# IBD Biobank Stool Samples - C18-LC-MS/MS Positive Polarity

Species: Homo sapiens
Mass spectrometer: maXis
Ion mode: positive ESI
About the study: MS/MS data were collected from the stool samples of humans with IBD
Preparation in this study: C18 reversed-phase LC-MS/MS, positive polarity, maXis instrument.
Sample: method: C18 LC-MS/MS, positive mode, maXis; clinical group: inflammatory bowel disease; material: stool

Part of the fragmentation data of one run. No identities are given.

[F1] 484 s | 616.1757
m/z  intensidade
104.0568  14
136.9215  25
154.9297  11
188.0374  12
213.9705  17
216.1480  12
229.1526  17
303.2041  12
308.1704  11
331.0376  11
337.2007  15
343.1535  14
373.9846  11
409.0272  11
413.2327  17
413.3036  11
414.2983  13
415.1849  13
457.0532  12
478.1958  15
495.2072  13
511.2065  13
543.1289  12
557.1616  53
558.1608  27
559.1696  13
569.2097  11
616.1771  100

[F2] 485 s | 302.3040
m/z  intensidade
73.9666  9
105.0730  7
115.9803  10
121.0983  10
123.0838  10
130.9755  7
133.0988  8
149.1334  8
151.0751  9
159.1793  7
173.0569  8
173.0934  9
180.1490  9
183.0312  10
192.1178  8
202.0909  7
210.0948  7
219.0948  8
221.1533  9
227.0510  12
235.1185  8
235.1459  8
236.1223  9
237.1161  8
284.3020  14
286.0406  10
300.2656  7
302.3051  100

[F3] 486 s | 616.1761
m/z  intensidade
102.9062  14
133.0905  13
162.1114  11
170.0705  12
173.1274  12
187.1470  13
285.1773  10
310.2709  10
331.1784  12
341.0504  11
349.0641  13
355.2734  16
389.1578  13
395.2261  13
397.2402  13
413.2344  15
432.2523  11
437.1918  14
457.3524  12
459.6787  11
484.1254  13
498.1497  19
514.2249  11
553.2650  12
557.1595  41
561.0958  11
612.0170  12
616.1797  100

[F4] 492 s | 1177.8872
m/z  intensidade
161.1322  1
175.1479  2
181.1220  2
189.1631  2
195.1372  2
201.1627  1
215.1789  2
221.1525  1
229.1945  1
243.2105  2
247.1685  2
275.1998  2
321.2572  2
339.2681  9
340.2709  3
357.2826  100
357.8987  5
358.2833  79
359.2856  9
375.2902  35
376.2926  8
393.3003  5
394.3032  1
749.5711  2
785.5930  6
786.5965  3

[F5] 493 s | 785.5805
m/z  intensidade
135.1136  4
147.1133  3
149.1290  4
161.1289  6
163.1440  3
175.1441  6
181.1175  4
189.1595  4
195.1332  6
201.1592  4
203.1743  2
207.1330  3
215.1740  6
221.1482  5
229.1893  3
243.2051  4
247.1637  5
257.2204  3
261.1789  3
275.1945  7
321.2498  4
339.2608  10
340.2639  2
357.2742  100
357.8904  4
358.2753  66
359.2767  6
375.2807  4

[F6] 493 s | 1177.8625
m/z  intensidade
149.1285  1
161.1283  1
175.1440  2
181.1171  2
189.1585  2
195.1335  1
201.1586  1
215.1747  2
221.1485  1
229.1890  1
243.2051  2
247.1628  1
275.1940  2
321.2493  2
339.2609  8
340.2636  2
357.2746  100
357.8908  5
358.2754  74
359.2774  8
375.2820  29
376.2843  7
393.2910  5
394.2930  1
749.5547  2
785.5756  6
786.5797  2

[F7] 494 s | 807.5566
m/z  intensidade
161.1265  2
181.1171  2
195.1323  2
215.1732  2
243.2048  2
257.2224  2
275.1926  2
339.2616  2
355.2561  1
357.2704  41
358.2728  15
359.2773  2
413.2311  2
415.2722  100
416.2756  25
417.2781  6
431.2357  8
432.2424  2
433.2832  16
434.2865  6
449.2457  19
450.2521  6
453.2423  1
467.2583  3
468.2631  2
787.4978  3
788.5007  2
805.5073  7

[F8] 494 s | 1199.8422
m/z  intensidade
357.2701  10
358.2729  3
415.2731  100
416.2756  26
417.2772  4
433.2821  14
434.2861  4
805.5096  2
806.5147  1
807.5552  4
808.5585  2

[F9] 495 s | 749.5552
m/z  intensidade
135.1155  10
163.1458  10
175.1443  13
195.1342  10
199.0518  9
201.1642  9
203.1775  10
233.1456  9
249.1782  13
338.3174  10
339.2605  11
355.0859  10
355.1841  12
356.3493  8
357.1912  12
357.2696  100
358.2768  16
359.1660  13
359.2099  24
359.2837  13
413.2258  9
425.2193  9
431.2376  10
437.1829  16
449.2468  21
450.2445  10
467.2479  13
563.2469  11

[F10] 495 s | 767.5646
m/z  intensidade
117.0656  5
135.1109  11
159.1507  5
161.1259  8
175.1197  6
175.1447  5
181.1207  7
189.1169  9
191.1011  6
195.1321  12
196.1488  5
201.1589  6
215.1722  11
235.1591  6
289.2034  6
300.0078  5
340.2614  6
353.1884  6
357.2703  100
358.2742  29
373.1979  5
374.1916  6
375.2020  6
375.2343  7
375.2834  10
377.2224  8
429.2168  6
564.2663  5

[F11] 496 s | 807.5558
m/z  intensidade
149.1262  2
161.1282  2
175.1464  2
207.1300  1
221.1489  2
257.2176  1
275.1938  2
339.2591  4
355.2541  1
357.2705  35
358.2730  10
359.2747  2
375.2783  2
413.2551  2
415.2718  100
416.2746  27
417.2762  5
431.2353  9
432.2394  4
433.2811  19
434.2837  4
449.2461  16
450.2484  4
467.2579  3
770.4919  1
787.4944  4
788.5004  1
805.5085  5

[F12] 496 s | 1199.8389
m/z  intensidade
357.2700  10
358.2735  3
415.2721  100
416.2743  26
417.2762  4
433.2813  15
434.2834  5
787.5007  1
805.5121  2
806.5145  1
807.5525  4
808.5596  2

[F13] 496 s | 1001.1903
m/z  intensidade
175.1443  3
201.1601  3
339.2623  4
355.2560  3
357.2697  100
358.2734  33
359.2764  6
415.2714  59
416.2744  13
431.2361  6
433.2827  10
434.2863  3
449.2453  14
450.2503  4
611.4089  3
611.9167  3
769.4904  3
787.5018  9
788.5021  9
789.5052  3
805.5068  19
806.5154  11
807.5276  4
823.5213  7
824.5262  4
841.5314  6
842.5341  3
843.5432  3

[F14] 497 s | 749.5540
m/z  intensidade
121.0993  7
135.1124  8
149.1276  8
177.1322  8
203.1727  13
207.1298  7
215.1727  7
222.0743  8
275.1962  12
276.1962  9
298.1681  7
339.2614  11
357.1587  7
357.1969  7
357.2671  100
358.1512  11
358.2752  13
359.2724  9
360.1572  7
361.1980  8
420.2205  7
431.2397  14
437.1854  8
449.2432  10
450.2461  13
467.2581  12
528.7499  7
611.5701  8

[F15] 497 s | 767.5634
m/z  intensidade
110.0633  10
135.1153  14
151.1110  7
161.1277  11
163.1042  12
191.0733  7
215.1716  7
229.1928  14
235.1679  8
247.1592  9
247.2155  7
261.1773  7
297.2730  7
319.2241  8
321.2766  7
339.2634  7
340.2584  7
353.1954  10
357.2701  100
357.4189  8
358.1822  8
358.2708  51
358.8257  8
373.1817  12
375.3184  7
377.2223  9
494.1900  7
508.9827  7

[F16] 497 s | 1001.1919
m/z  intensidade
181.1174  4
201.1562  4
339.2604  4
355.2524  4
357.2706  100
358.2738  37
359.2780  5
413.2292  3
415.2729  51
416.2744  12
417.2788  3
431.2367  9
433.2846  8
449.2441  13
449.3069  3
450.2533  5
467.2547  3
769.4836  3
770.5018  3
787.5010  11
788.5086  6
805.5109  22
806.5135  10
807.5211  5
823.5232  7
824.5254  4
841.5385  7
842.5384  5

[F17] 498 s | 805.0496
m/z  intensidade
147.1141  3
161.1263  2
181.1189  2
201.1621  3
215.1704  2
247.1652  2
275.2014  3
321.2529  3
339.2552  2
355.2521  6
356.2546  3
357.2701  56
358.2738  23
359.2767  3
373.2659  3
374.2673  2
375.2843  3
415.2726  100
416.2764  16
431.2377  6
432.2430  4
433.2824  16
434.2849  4
449.2489  19
450.2493  7
467.2587  4
787.4987  3
788.5131  3

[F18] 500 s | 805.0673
m/z  intensidade
149.1290  3
169.1236  3
175.1510  3
189.1615  3
201.1628  2
207.1411  4
215.1746  3
249.1811  2
257.2316  3
275.2014  4
339.2695  3
355.2627  6
356.2686  4
357.2776  49
358.2806  12
359.2848  6
373.2718  5
413.2652  3
415.2817  100
416.2859  26
417.2860  3
431.2460  7
433.2916  19
434.2946  8
449.2598  12
450.2646  6
467.2670  5
788.5201  3

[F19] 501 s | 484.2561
m/z  intensidade
109.0973  8
147.0453  7
150.1370  5
155.0076  15
156.0095  7
157.1038  6
161.1255  6
173.0165  14
174.0273  5
228.9431  5
242.0337  6
260.0532  6
299.2519  100
300.2534  34
301.2591  7
301.9253  6
312.2465  12
357.2696  12
381.1412  5
395.2237  11
407.1856  5
409.1971  6
411.1908  7
413.2312  6
417.2848  6
431.2397  8
437.2454  6
454.2347  9

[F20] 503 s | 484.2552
m/z  intensidade
116.0165  8
119.0816  8
123.1188  8
135.1126  11
155.0080  17
173.0179  15
177.1645  8
191.1399  8
208.2134  8
241.1286  9
260.0519  10
266.2421  7
283.0876  7
298.1725  10
299.2497  100
300.2589  18
312.2468  15
313.2492  8
357.2757  14
411.1980  12
413.1658  8
429.2101  15
431.2346  16
433.2338  8
437.2628  12
447.2157  11
449.2479  11
463.2220  8

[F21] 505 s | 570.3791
m/z  intensidade
107.0862  20
120.0822  23
136.0784  56
149.0939  29
174.1414  19
179.0709  25
180.1023  100
187.1415  20
196.0957  49
201.1654  34
209.1300  39
225.1628  26
227.1431  19
227.1738  29
252.1812  21
262.1409  21
309.2556  20
319.2442  28
337.2514  48
338.2594  19
339.2692  28
357.2701  20
431.2453  22
456.3281  24
465.4379  20
516.3500  29
517.3532  21
534.3608  42

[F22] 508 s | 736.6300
m/z  intensidade
129.1056  2
134.8760  3
136.1139  2
193.1933  3
247.2359  2
252.2618  5
264.2620  5
282.2739  100
283.2771  15
284.2822  4
297.1982  2
299.1182  2
299.2452  4
300.2845  20
301.2830  8
345.1573  3
346.0774  3
359.1660  4
380.6656  3
417.1647  2
449.2465  3
461.6848  2
467.2759  3
468.2339  3
512.0851  3
539.6924  3
546.2277  3
623.0267  2

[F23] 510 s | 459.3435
m/z  intensidade
109.0735  12
125.9763  12
133.1043  11
136.9337  12
146.0570  13
149.1262  14
162.0223  12
175.0210  12
196.0083  12
203.1775  12
239.1406  12
245.1318  13
257.1516  15
263.1178  13
271.2043  13
278.1486  14
285.2446  12
313.1839  11
337.1211  12
337.1631  11
359.1694  13
364.0645  12
375.2118  11
386.1366  12
419.2132  32
435.1894  16
454.2612  12
459.3449  100

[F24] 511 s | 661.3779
m/z  intensidade
105.0649  12
123.0816  13
129.0558  15
135.1185  14
145.0509  20
148.1230  13
155.0757  13
156.0401  15
175.1472  13
183.1254  14
263.2321  17
265.2436  13
309.2565  14
337.2090  13
337.2771  54
339.2848  14
347.6715  14
356.2859  12
359.6669  14
378.1515  14
401.1936  13
459.5084  13
464.0404  14
481.3228  16
485.3551  14
487.3720  100
488.3718  19
658.5174  13

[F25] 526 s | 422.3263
m/z  intensidade
77.8754  12
95.0865  12
107.0843  13
109.0996  13
131.0893  16
137.0873  13
144.1019  30
152.8869  15
157.1046  12
166.9818  12
167.1694  12
173.1327  20
174.1328  12
177.9176  13
179.1729  13
185.0402  13
241.1644  12
267.1700  12
269.0965  13
295.1951  13
311.1820  12
313.2032  19
315.2051  13
320.8567  12
324.1014  12
331.2130  36
341.2280  23
422.3222  100

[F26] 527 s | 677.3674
m/z  intensidade
97.0692  10
111.1216  12
123.1161  20
129.0649  11
149.1306  13
163.0631  12
165.1631  18
182.1046  10
199.1291  10
222.9899  12
245.2258  28
247.1182  11
255.0044  11
263.1855  11
263.2360  36
264.2452  13
348.0978  20
350.6689  11
353.0366  10
355.1087  10
396.1808  10
414.2618  10
424.1390  13
453.2365  11
515.3141  14
518.2702  10
594.2823  18
677.3703  100

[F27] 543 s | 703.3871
m/z  intensidade
146.0666  9
217.1984  9
267.1246  9
289.2502  12
293.1441  9
295.1897  10
296.0817  9
340.9183  10
355.2616  15
357.1493  10
372.8975  11
377.0661  9
393.1915  16
400.9707  9
414.1243  12
418.1386  9
431.2656  9
498.3242  10
510.6958  11
531.7056  11
541.3369  14
561.2844  10
594.1129  9
597.8056  10
645.0341  10
651.2890  10
659.2164  9
703.3867  100

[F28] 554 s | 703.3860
m/z  intensidade
126.0657  6
129.1012  6
161.1290  6
188.9928  8
195.9919  6
206.2007  6
231.1188  6
341.0178  6
349.1895  6
356.4063  8
382.1570  7
385.1104  7
388.1747  6
390.2217  6
394.2292  7
407.1772  10
415.2014  6
422.9940  6
437.0786  7
442.1423  7
461.4497  6
506.2634  6
541.3401  13
613.0953  6
613.2036  7
613.7846  9
632.7256  6
703.3846  100

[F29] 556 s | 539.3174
m/z  intensidade
109.1006  16
124.0761  9
147.1185  15
180.0986  11
199.0200  13
203.1214  10
219.2099  10
253.1259  10
267.1671  10
277.1453  9
283.1739  11
311.0877  10
329.3150  11
330.8390  12
337.6564  12
351.1348  9
374.7118  10
392.1796  10
395.1335  10
405.9743  9
419.1517  12
433.7190  10
439.1131  10
447.1343  11
451.1278  10
453.1100  9
458.9935  10
539.3168  100

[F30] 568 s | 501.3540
m/z  intensidade
107.0506  9
112.9078  8
163.1462  8
197.9781  8
215.0041  10
223.1445  9
229.0534  10
232.0898  8
235.9241  8
271.1128  9
293.0457  8
293.9890  8
299.1579  8
314.2827  9
341.2285  8
342.0941  8
343.1721  11
360.0706  10
377.0857  11
381.0292  8
390.0881  8
393.7241  8
423.1832  8
458.3718  10
478.0483  8
486.0829  8
499.3754  28
501.3548  100

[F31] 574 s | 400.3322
m/z  intensidade
90.9545  4
95.0794  5
116.9654  6
119.0807  4
123.1119  4
125.0226  4
129.0803  4
144.0976  26
145.1030  4
147.1136  5
165.1620  4
173.0948  4
205.0244  4
233.2226  4
239.2294  10
240.2316  9
252.0427  4
271.1916  4
281.9844  4
287.0909  4
295.9724  4
315.2381  4
339.2133  9
341.2604  35
342.2640  4
371.0681  5
395.9425  6
400.3331  100

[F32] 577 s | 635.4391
m/z  intensidade
60.9211  2
102.0647  2
225.0725  7
243.0821  11
244.0845  2
261.0932  9
262.1453  2
299.1317  3
319.1866  10
320.1882  3
321.2315  3
335.1159  2
335.1670  3
337.1968  76
337.3561  2
338.2004  18
339.1847  2
352.1787  2
353.1733  2
355.2068  100
356.2088  29
357.2068  3
359.1963  2
365.1256  3
373.2157  5
464.2058  2
633.3681  2
635.4431  8

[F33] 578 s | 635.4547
m/z  intensidade
133.0998  2
134.0302  2
144.0438  2
178.0769  2
225.0802  4
243.0925  7
261.0985  10
288.9225  2
319.1933  11
320.1990  2
321.2371  4
335.1247  2
335.1826  2
335.2112  2
337.2044  67
337.2629  3
338.2094  10
338.2740  2
339.1982  2
341.2029  3
346.2352  2
355.2135  100
356.2185  20
357.2220  4
370.0551  2
373.2248  7
374.2271  2
635.4521  6

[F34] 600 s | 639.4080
m/z  intensidade
122.0583  7
126.0611  8
156.0774  8
185.0943  10
190.9625  9
236.0950  8
257.2537  8
289.0557  8
292.1615  7
294.9476  8
301.1423  14
301.1897  8
311.1857  8
325.1294  9
336.1606  9
339.1847  8
343.2199  7
359.1658  9
397.1470  8
409.4254  7
413.0613  8
444.1715  10
466.2398  8
493.9147  8
504.2614  7
518.1409  7
518.2162  8
639.4057  100

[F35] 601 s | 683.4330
m/z  intensidade
142.0373  11
152.0877  12
155.1030  12
157.0200  10
159.1167  14
197.1315  12
221.8043  14
267.2661  16
274.7941  12
287.1244  12
295.0839  11
297.1979  12
339.2177  16
341.1974  11
341.3297  13
342.3168  11
352.1636  12
406.2621  10
513.1471  11
518.1287  23
519.1402  24
519.6289  12
536.1544  16
561.2940  15
643.2257  21
644.2164  15
649.2415  12
683.4337  100

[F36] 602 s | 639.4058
m/z  intensidade
125.0565  13
141.9993  15
157.1270  17
189.7968  13
211.1333  15
213.1338  14
255.9417  16
277.2211  14
285.1606  15
291.1901  14
300.1417  13
338.2150  18
341.2131  18
365.1362  14
365.2694  17
381.0945  13
411.1201  14
442.9864  15
472.2764  13
475.1837  15
483.2379  16
489.2384  13
497.2065  14
559.3551  17
563.3629  14
569.2474  15
580.1165  15
639.4059  100

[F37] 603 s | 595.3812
m/z  intensidade
110.0660  7
124.8743  6
129.0988  7
149.0257  12
166.0892  10
184.1112  6
228.7856  6
231.1700  6
245.9915  6
253.2269  6
280.0796  7
297.2423  7
299.1378  6
301.1416  30
302.1435  10
311.2171  6
317.1208  6
317.1915  6
318.1742  6
319.2240  29
320.2282  10
320.2660  6
352.1856  8
386.0702  5
440.2797  6
483.1114  5
524.3018  6
595.3804  100

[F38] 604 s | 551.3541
m/z  intensidade
95.0877  7
107.0835  7
109.0652  8
111.1195  7
148.0456  9
151.0061  8
163.0350  9
175.1604  7
185.1294  8
231.1730  8
268.9861  7
272.0888  12
283.1402  7
289.1251  7
299.1714  8
301.0202  8
325.6564  7
327.1755  7
339.3054  7
354.2141  7
413.0167  9
428.2673  7
452.8600  8
465.2380  10
489.8983  7
516.2314  8
549.4146  7
551.3529  100

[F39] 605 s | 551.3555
m/z  intensidade
75.1011  6
107.0446  5
142.0611  11
143.9652  6
152.0683  5
155.0685  5
158.0380  6
158.9653  7
163.0372  8
181.0336  6
183.1122  6
199.1110  6
285.1879  6
301.1370  10
319.2499  6
323.2043  5
342.2083  5
354.2071  5
356.2451  6
357.2814  10
359.1398  7
376.3645  6
423.1905  6
425.2129  5
466.2512  5
495.1751  7
495.3034  6
551.3533  100

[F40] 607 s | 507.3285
m/z  intensidade
93.0711  7
97.0986  7
104.1156  5
113.0577  6
157.0947  5
166.0943  6
200.0955  5
215.1789  5
218.0459  5
241.0472  7
254.0151  7
257.2026  6
277.1319  5
282.2145  6
293.1646  6
297.0634  6
301.1463  5
303.6750  8
335.1806  5
357.7018  8
366.1231  6
370.1390  7
396.9053  5
419.8598  6
432.2462  11
433.2220  5
463.2658  6
507.3291  100

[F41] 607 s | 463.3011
m/z  intensidade
109.0984  11
127.0142  13
137.1339  9
138.1507  12
168.8390  9
179.1767  9
212.9192  9
240.1777  8
254.9760  9
285.1708  13
299.1234  10
300.0144  9
301.9076  9
302.1459  10
323.0646  9
337.1559  14
337.2682  9
339.2232  11
357.2058  13
365.2070  9
367.3374  8
377.1925  15
391.1565  11
399.2253  11
402.1140  10
411.3420  11
416.2346  10
463.3026  100

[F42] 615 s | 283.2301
m/z  intensidade
91.0430  19
93.0584  29
95.0742  36
97.0527  22
97.0893  32
105.0581  14
107.0725  68
109.0884  31
111.0660  20
119.0718  9
121.0871  52
123.1026  18
125.0827  14
135.1008  100
136.1049  16
137.1163  11
139.0946  35
149.1145  72
151.1290  13
153.1087  19
163.1281  45
167.1244  12
177.1441  40
181.1359  14
191.1568  18
195.1490  12
247.2137  23
265.2208  9

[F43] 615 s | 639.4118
m/z  intensidade
80.9678  2
203.0888  3
239.1529  2
280.1352  2
290.2690  3
319.1880  3
319.8130  2
321.1712  31
322.1775  3
327.1952  3
336.0885  3
337.1425  6
337.2249  3
339.1804  90
339.2586  3
340.1830  21
341.1830  5
341.7235  2
343.1965  3
346.2302  5
347.2402  3
357.0593  3
357.1884  100
358.1938  18
359.1899  7
375.1979  37
376.1988  8
639.4122  21

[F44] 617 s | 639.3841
m/z  intensidade
237.8929  2
252.0491  2
271.9731  2
279.1292  2
319.1727  3
321.1577  25
322.1603  5
332.6790  3
336.1319  2
339.1652  82
339.3426  2
340.1680  16
341.1501  6
341.1698  4
343.1653  2
346.2101  2
357.1737  100
358.1764  18
358.2433  2
358.3064  2
359.1728  4
360.1786  3
374.1746  2
375.1808  25
376.1802  8
377.1810  3
393.1877  2
639.3814  20

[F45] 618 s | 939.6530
m/z  intensidade
337.1685  1
339.1848  15
339.2364  1
340.1859  3
355.1743  2
357.1929  32
358.1963  8
375.2019  11
376.2042  3
377.2037  1
637.4044  3
638.4073  2
639.4194  100
639.5435  1
640.4213  38
641.4232  7
642.4319  2
643.4143  1

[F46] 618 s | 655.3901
m/z  intensidade
184.9892  5
188.9836  3
198.9774  3
200.9977  3
202.9969  3
215.0378  5
243.0398  3
261.1918  4
271.0551  5
299.0807  8
323.2180  4
327.2034  4
333.1220  3
335.1356  11
336.1439  7
337.1454  95
337.1916  8
338.1484  22
339.1470  10
353.1574  12
354.1611  5
355.1556  100
356.1574  31
357.1643  7
371.1555  5
373.1617  11
375.1604  5
637.3760  4

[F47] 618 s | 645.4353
m/z  intensidade
59.0458  2
196.0909  2
224.1049  2
233.1963  2
278.9753  2
293.1715  2
311.8443  2
317.1846  2
319.1897  4
321.2052  2
323.2194  2
325.1686  2
327.2565  2
333.9387  2
343.1873  5
344.8356  2
345.0829  3
345.1999  44
345.2491  2
346.1683  5
346.2346  100
347.1978  3
347.2369  20
355.1504  2
360.2043  2
361.1856  4
379.1917  2
537.2102  2

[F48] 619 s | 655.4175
m/z  intensidade
146.8681  2
165.0797  3
185.0034  3
188.9944  3
215.0446  3
225.0285  3
271.0690  5
289.0757  3
299.0984  3
335.1593  7
336.1534  6
337.1596  80
337.2167  3
338.1644  29
339.1638  6
339.2034  5
340.1691  3
341.1472  3
353.1733  12
354.1687  7
355.1696  100
356.1725  31
357.1782  10
357.2508  3
371.1646  7
372.1682  3
373.1772  4
655.4200  10

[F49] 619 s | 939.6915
m/z  intensidade
202.7597  1
312.1695  1
321.1885  2
337.1817  1
339.1971  21
340.2007  6
341.1839  2
343.1943  1
345.2083  1
346.2165  2
352.1111  1
355.1886  1
357.2080  39
358.2119  8
373.2004  3
375.2164  26
375.2818  1
376.2199  2
444.3192  1
630.7543  1
637.4323  4
638.4287  3
639.4454  100
640.4489  40
641.4515  11
642.4552  2
643.7437  1
644.4440  2

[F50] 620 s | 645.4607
m/z  intensidade
146.0526  2
199.0240  2
222.0863  3
247.9376  2
250.1239  2
288.9987  3
305.2304  3
308.0427  3
321.2147  4
323.2331  6
333.7308  2
342.1917  4
343.1989  8
344.2134  4
345.1819  6
345.2142  62
346.1790  4
346.2478  100
347.2523  25
348.2531  5
350.1111  2
357.2078  2
363.1733  3
375.2181  2
423.1836  2
542.1546  3
551.2917  2
627.4080  2

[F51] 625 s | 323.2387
m/z  intensidade
95.0111  39
95.0809  64
107.0810  34
111.0718  40
115.0642  34
119.0816  39
123.1095  38
124.0319  34
125.1412  37
131.0803  32
137.1244  35
143.0432  34
149.1268  100
185.1875  37
186.2125  94
191.1696  32
192.1658  35
195.1809  38
199.1918  37
241.1828  39
247.2193  55
266.2473  45
271.2262  40
296.1656  39
305.1852  35
305.2228  36
306.2711  35
321.2256  35
